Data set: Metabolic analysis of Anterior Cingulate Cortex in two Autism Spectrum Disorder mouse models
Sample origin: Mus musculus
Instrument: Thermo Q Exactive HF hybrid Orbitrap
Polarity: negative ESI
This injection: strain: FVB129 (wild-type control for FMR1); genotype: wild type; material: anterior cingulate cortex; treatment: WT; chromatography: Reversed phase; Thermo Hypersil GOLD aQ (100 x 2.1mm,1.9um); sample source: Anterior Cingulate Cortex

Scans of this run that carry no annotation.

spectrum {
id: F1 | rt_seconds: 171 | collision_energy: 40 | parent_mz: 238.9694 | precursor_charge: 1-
mass | RA
59.0140 | 999
61.0183 | 29
61.9884 | 20
89.9010 | 17
105.1186 | 17
110.0726 | 20
116.9289 | 536
117.9288 | 32
142.9252 | 187
152.9328 | 49
154.0623 | 24
176.8954 | 115
191.8432 | 16
194.9066 | 417
194.9804 | 28
195.9072 | 46
211.9469 | 48
220.9032 | 67
226.0398 | 20
238.9708 | 39
}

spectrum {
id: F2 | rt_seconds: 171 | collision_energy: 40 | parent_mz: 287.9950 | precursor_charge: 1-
mass | RA
59.0140 | 999
84.8854 | 89
93.9544 | 103
267.1894 | 107
}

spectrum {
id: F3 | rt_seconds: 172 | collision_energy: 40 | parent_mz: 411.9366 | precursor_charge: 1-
mass | RA
59.0140 | 999
103.0220 | 140
234.9749 | 202
235.9736 | 686
302.2852 | 205
363.0974 | 164
}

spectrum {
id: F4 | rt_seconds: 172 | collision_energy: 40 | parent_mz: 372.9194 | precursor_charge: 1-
mass | RA
59.0141 | 999
60.2594 | 146
60.8529 | 131
61.5168 | 152
64.3403 | 130
167.4782 | 135
174.9327 | 162
194.9615 | 165
346.6368 | 154
}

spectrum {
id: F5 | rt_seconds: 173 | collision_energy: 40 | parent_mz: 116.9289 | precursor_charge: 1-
mass | RA
99.9261 | 352
100.9263 | 20
116.9288 | 999
}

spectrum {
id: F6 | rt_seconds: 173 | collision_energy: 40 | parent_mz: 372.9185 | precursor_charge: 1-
mass | RA
59.0141 | 999
78.0137 | 137
99.1046 | 147
172.9543 | 175
174.9344 | 256
212.1901 | 169
234.9780 | 147
}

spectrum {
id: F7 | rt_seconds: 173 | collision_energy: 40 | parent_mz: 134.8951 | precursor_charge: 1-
mass | RA
80.9611 | 14
92.0258 | 22
99.9260 | 59
134.8950 | 999
}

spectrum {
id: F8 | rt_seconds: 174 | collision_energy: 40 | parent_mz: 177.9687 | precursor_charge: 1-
mass | RA
59.0140 | 999
90.9242 | 37
91.9219 | 12
91.9318 | 27
151.9539 | 24
177.9686 | 16
}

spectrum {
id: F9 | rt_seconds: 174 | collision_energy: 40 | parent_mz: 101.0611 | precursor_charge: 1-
mass | RA
99.9262 | 476
100.9263 | 423
100.9341 | 150
101.0243 | 45
101.0611 | 999
}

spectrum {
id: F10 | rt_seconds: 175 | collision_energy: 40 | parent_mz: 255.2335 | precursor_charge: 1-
mass | RA
255.1457 | 5
255.1704 | 10
255.2336 | 999
255.3136 | 12
}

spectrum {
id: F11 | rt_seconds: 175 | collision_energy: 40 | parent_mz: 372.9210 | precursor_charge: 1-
mass | RA
59.0140 | 999
144.9602 | 176
174.9349 | 174
236.9712 | 264
}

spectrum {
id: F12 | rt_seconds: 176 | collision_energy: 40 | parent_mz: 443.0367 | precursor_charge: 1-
mass | RA
94.1025 | 197
135.0313 | 999
136.9767 | 177
267.0743 | 857
302.2909 | 372
338.2743 | 229
368.1258 | 181
}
